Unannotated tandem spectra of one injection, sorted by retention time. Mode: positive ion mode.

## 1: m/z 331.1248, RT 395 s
128.035 324
130.051 144
144.070 141
156.081 173
177.034 234
226.075 901
244.087 196
286.104 246
287.127 246
331.124 999

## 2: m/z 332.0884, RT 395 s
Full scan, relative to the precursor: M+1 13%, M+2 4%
81.035 225
136.067 999
226.070 37

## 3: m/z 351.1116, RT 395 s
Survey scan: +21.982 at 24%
74.007 156
76.023 497
84.047 205
119.032 999
162.027 437
177.038 178
179.054 512
204.052 148
205.033 153
222.063 244

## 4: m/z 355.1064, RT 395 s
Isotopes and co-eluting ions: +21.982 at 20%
58.998 303
84.047 577
119.029 403
123.030 303
124.009 999
130.051 403
145.063 303
177.038 303
179.059 303
209.026 617

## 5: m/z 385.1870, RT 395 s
70.065 381
88.024 184
116.071 230
134.027 699
136.067 999
155.085 138
198.131 184
252.102 184
270.124 230
298.116 588

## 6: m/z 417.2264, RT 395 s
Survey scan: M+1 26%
70.068 156
102.059 219
114.065 156
116.077 125
136.067 94
158.100 94
175.128 396
269.134 156
287.146 125
417.225 999

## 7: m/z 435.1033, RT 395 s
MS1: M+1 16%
70.065 400
74.007 200
76.921 200
90.121 200
247.014 400
330.061 400
348.073 999
373.096 400
390.080 400
417.242 599

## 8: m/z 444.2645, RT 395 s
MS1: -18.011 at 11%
84.080 160
129.108 999
200.142 266
216.143 160
230.165 107
244.177 107
311.185 266
329.211 160
347.206 107
444.269 265

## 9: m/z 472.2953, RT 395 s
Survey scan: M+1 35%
70.068 137
84.083 181
129.106 999
183.154 233
211.155 82
226.125 310
244.136 316
262.151 245
339.185 82
344.201 82

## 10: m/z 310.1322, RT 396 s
70.067 246
76.023 234
78.021 999
84.046 487
118.016 217
130.053 184
146.013 158
164.023 264
180.072 177
213.137 202

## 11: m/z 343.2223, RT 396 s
70.067 999
76.028 273
78.018 410
84.055 273
164.019 410
187.118 547
189.051 410
240.243 547
326.191 410
343.221 547

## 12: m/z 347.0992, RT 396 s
70.065 999
71.070 500
85.048 500
98.987 500
112.090 500
115.030 500
129.111 500
159.959 500
201.024 500
330.186 500

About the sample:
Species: Homo sapiens
Mass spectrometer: ABI Sciex 6600 TripleTOF
Strain: MCF-7
Genotype: wild type
Material: breast cancer cells
Run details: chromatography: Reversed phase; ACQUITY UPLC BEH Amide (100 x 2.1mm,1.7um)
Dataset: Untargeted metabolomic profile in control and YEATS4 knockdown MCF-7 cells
